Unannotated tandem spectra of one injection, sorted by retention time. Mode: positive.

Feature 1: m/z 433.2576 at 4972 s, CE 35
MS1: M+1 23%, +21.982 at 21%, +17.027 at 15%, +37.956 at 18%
[(215.171,19%); (216.206,9%); (233.117,22%); (234.167,14%); (251.121,100%); (252.242,38%); (269.048,38%); (270.120,13%); (415.116,24%); (416.230,14%)]

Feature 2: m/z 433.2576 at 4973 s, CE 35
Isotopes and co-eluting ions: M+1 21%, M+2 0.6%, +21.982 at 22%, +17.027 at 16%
[(135.083,2%); (146.945,9%); (155.042,2%); (165.076,3%); (215.221,22%); (233.137,26%); (251.145,100%); (269.073,37%); (415.099,18%)]

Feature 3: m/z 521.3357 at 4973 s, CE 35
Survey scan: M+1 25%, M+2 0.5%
[(184.315,3%); (185.117,31%); (503.424,100%)]

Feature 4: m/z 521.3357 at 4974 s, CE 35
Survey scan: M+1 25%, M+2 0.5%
[(185.010,42%); (186.095,3%); (503.420,100%); (504.444,46%)]

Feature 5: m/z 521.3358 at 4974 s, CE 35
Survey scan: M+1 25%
[(185.122,30%); (503.434,100%)]

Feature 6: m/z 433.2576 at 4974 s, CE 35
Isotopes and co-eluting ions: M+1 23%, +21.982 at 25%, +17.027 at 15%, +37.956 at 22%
[(135.069,3%); (137.120,2%); (146.986,7%); (155.089,2%); (164.994,3%); (215.155,25%); (233.131,26%); (251.149,100%); (269.171,33%); (415.129,17%)]

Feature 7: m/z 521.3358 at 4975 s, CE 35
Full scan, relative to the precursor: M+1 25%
[(185.053,40%); (186.127,3%); (503.419,100%); (504.505,50%)]

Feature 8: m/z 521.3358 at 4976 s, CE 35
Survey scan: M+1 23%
[(185.019,27%); (503.404,100%)]

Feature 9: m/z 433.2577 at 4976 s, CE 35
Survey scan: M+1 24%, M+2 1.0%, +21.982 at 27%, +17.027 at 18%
[(133.096,2%); (135.132,2%); (147.061,8%); (164.966,3%); (215.223,25%); (233.225,27%); (251.132,100%); (269.018,39%); (414.479,3%); (415.155,16%)]

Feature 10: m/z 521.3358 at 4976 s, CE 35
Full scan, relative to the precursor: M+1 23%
[(185.041,41%); (186.011,3%); (503.427,100%); (504.401,43%)]

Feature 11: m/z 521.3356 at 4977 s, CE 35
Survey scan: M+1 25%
[(184.356,2%); (185.031,31%); (503.408,100%)]

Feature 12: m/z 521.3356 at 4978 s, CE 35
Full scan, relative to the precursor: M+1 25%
[(185.034,41%); (186.043,2%); (503.444,100%); (504.405,37%)]

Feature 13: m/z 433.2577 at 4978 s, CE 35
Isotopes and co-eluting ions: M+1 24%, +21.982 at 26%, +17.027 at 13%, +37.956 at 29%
[(147.030,7%); (149.070,2%); (151.039,2%); (165.087,3%); (215.240,22%); (233.142,26%); (251.143,100%); (269.031,35%); (415.304,13%)]

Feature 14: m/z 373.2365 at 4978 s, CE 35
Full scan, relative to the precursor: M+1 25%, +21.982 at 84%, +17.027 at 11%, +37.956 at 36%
[(203.136,19%); (204.154,18%); (235.209,12%); (272.061,14%); (273.111,23%); (279.334,26%); (327.308,32%); (337.174,35%); (340.010,13%); (355.373,100%)]

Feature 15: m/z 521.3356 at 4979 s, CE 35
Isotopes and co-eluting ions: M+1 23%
[(185.069,32%); (503.406,100%)]

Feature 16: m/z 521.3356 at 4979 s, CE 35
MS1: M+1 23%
[(185.035,46%); (186.116,4%); (503.447,100%); (504.424,65%)]

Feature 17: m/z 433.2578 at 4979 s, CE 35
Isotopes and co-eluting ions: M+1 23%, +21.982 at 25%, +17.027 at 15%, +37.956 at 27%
[(135.114,4%); (147.056,8%); (151.013,2%); (164.992,3%); (215.202,26%); (233.159,28%); (251.190,100%); (269.084,36%); (414.705,5%); (415.314,15%)]

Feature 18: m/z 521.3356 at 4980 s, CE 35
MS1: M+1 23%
[(185.050,29%); (186.076,8%); (187.120,2%); (504.422,100%); (505.507,30%)]

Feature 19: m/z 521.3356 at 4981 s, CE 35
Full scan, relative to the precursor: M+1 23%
[(185.048,29%); (503.396,100%)]

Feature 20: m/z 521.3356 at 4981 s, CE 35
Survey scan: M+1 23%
[(184.992,42%); (186.123,3%); (503.420,100%); (504.504,43%)]

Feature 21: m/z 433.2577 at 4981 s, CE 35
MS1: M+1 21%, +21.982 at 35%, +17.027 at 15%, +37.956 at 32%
[(135.102,3%); (137.008,3%); (147.070,8%); (165.021,3%); (215.222,25%); (233.160,26%); (251.115,100%); (269.151,44%); (311.361,4%); (415.193,17%)]

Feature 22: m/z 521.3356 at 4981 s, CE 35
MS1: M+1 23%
[(185.006,34%); (186.051,10%); (187.057,4%); (504.395,100%); (505.404,65%)]

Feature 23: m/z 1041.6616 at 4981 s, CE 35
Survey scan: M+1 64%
[(502.494,2%); (503.503,29%); (521.338,100%); (535.536,5%); (625.338,8%)]

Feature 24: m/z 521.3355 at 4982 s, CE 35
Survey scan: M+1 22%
[(185.039,28%); (503.410,100%)]

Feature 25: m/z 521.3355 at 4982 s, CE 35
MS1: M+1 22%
[(185.100,50%); (186.120,5%); (503.466,100%); (504.489,71%)]

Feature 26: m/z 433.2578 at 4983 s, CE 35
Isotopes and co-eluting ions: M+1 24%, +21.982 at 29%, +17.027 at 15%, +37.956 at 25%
[(135.172,3%); (147.035,8%); (165.082,3%); (215.141,24%); (233.260,25%); (251.176,100%); (269.048,38%); (311.305,3%); (414.776,10%); (415.405,12%)]

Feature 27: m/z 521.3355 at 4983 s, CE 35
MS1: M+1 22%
[(185.031,29%); (186.117,7%); (504.430,100%); (505.425,31%)]

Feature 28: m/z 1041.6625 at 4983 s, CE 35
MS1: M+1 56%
[(502.855,4%); (503.529,33%); (520.494,7%); (521.411,100%); (535.420,6%); (625.403,7%)]

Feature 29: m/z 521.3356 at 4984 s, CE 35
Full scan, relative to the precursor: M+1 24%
[(184.987,29%); (503.372,100%)]

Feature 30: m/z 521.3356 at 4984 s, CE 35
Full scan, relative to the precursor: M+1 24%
[(185.001,38%); (186.107,2%); (503.446,100%); (504.465,41%)]

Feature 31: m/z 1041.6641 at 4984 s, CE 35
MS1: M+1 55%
[(503.416,37%); (521.313,100%); (535.409,6%); (625.333,7%)]

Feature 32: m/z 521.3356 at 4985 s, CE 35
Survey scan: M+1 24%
[(185.042,32%); (186.008,10%); (187.137,4%); (504.398,100%); (505.461,58%)]

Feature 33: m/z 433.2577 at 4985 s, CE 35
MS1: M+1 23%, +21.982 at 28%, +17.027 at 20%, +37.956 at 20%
[(147.012,7%); (151.035,2%); (154.969,3%); (165.080,2%); (215.231,23%); (233.151,24%); (251.168,100%); (269.120,45%); (311.376,4%); (415.223,16%)]

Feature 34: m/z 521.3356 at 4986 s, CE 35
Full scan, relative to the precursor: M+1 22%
[(185.079,30%); (503.394,100%)]

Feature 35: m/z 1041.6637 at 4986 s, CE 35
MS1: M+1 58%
[(502.828,4%); (503.525,34%); (521.367,100%); (535.516,5%); (625.463,6%)]

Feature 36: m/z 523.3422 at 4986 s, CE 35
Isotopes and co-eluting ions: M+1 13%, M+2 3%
[(185.022,35%); (186.072,11%); (187.062,7%); (504.404,100%); (505.429,78%)]

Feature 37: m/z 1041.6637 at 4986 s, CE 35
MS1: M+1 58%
[(503.410,31%); (504.463,7%); (521.359,100%); (522.469,16%); (535.481,6%); (625.298,8%)]

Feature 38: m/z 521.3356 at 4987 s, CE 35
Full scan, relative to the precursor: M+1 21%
[(185.025,29%); (503.418,100%)]

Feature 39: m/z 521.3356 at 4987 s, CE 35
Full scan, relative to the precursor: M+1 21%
[(184.988,43%); (186.059,2%); (503.469,100%); (504.388,39%)]

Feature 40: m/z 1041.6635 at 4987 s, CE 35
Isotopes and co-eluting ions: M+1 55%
[(502.488,3%); (503.530,38%); (521.361,100%); (535.527,7%); (625.172,7%); (981.696,2%)]

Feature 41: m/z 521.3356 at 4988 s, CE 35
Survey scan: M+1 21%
[(185.017,33%); (186.075,10%); (187.112,4%); (504.389,100%); (505.436,47%)]

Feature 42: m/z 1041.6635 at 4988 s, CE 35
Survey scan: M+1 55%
[(503.427,38%); (504.503,5%); (521.393,100%); (522.379,16%); (535.433,6%); (625.300,9%)]

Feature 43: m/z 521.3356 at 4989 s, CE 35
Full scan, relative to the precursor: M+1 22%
[(184.972,33%); (502.506,4%); (503.448,100%)]

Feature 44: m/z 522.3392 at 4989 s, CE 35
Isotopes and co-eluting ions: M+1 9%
[(185.104,42%); (186.101,2%); (503.446,100%); (504.492,46%)]

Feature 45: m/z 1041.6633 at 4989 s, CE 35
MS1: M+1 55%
[(503.483,33%); (521.347,100%); (535.519,3%); (625.310,8%)]

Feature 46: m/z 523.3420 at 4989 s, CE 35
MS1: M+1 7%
[(185.031,29%); (186.016,8%); (186.997,2%); (504.404,100%); (505.502,45%)]

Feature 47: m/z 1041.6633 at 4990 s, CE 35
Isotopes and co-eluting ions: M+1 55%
[(503.407,36%); (504.524,7%); (521.373,100%); (522.478,16%); (535.381,4%); (625.345,7%)]

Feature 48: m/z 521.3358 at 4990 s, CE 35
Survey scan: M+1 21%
[(185.033,30%); (503.395,100%)]

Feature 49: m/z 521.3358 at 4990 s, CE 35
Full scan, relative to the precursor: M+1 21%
[(185.014,47%); (186.077,3%); (503.445,100%); (504.557,64%)]

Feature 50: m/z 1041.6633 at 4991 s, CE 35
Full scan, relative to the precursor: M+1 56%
[(503.395,42%); (520.685,8%); (521.419,100%); (535.544,9%); (625.545,6%); (981.658,3%)]

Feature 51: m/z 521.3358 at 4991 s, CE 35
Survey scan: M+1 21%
[(185.015,33%); (186.053,10%); (187.129,4%); (504.414,100%); (505.442,45%)]

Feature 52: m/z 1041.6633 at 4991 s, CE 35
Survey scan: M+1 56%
[(503.445,37%); (504.526,6%); (521.391,100%); (522.375,17%); (535.423,6%); (625.335,8%); (626.363,3%)]

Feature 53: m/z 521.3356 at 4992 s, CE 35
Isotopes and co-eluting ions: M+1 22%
[(185.115,29%); (503.394,100%)]

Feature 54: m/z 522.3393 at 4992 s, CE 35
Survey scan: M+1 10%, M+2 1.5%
[(185.049,47%); (186.125,3%); (503.469,100%); (504.425,53%)]

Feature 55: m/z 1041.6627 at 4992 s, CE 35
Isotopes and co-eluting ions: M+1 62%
[(503.423,36%); (520.415,6%); (521.410,100%); (535.540,6%); (625.458,8%)]

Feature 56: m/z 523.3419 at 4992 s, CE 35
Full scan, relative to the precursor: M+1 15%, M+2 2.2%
[(185.008,35%); (186.107,11%); (187.113,5%); (503.480,4%); (504.467,100%); (505.419,68%)]

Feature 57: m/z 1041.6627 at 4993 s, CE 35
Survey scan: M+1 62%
[(503.407,41%); (504.497,7%); (521.389,100%); (522.399,17%); (535.445,5%); (625.398,10%)]

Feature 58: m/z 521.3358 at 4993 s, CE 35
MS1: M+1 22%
[(184.996,34%); (503.381,100%)]

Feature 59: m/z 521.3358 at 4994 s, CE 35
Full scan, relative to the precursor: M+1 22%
[(184.994,44%); (186.030,4%); (503.426,100%); (504.490,53%)]

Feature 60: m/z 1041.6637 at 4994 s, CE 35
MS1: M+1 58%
[(502.825,4%); (503.428,33%); (521.359,100%); (535.501,6%); (625.388,6%)]

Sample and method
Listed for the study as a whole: Petroselinum crispum, blank sample
Acquired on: LTQ-FT (Thermo Fisher Scientific)
Sample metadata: treatment: cultivation shelf grown, 15N labeled; organism: Petroselinum crispum; tissue: shoot; cultivar: Paramount
Data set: LC-MS analysis of parsley
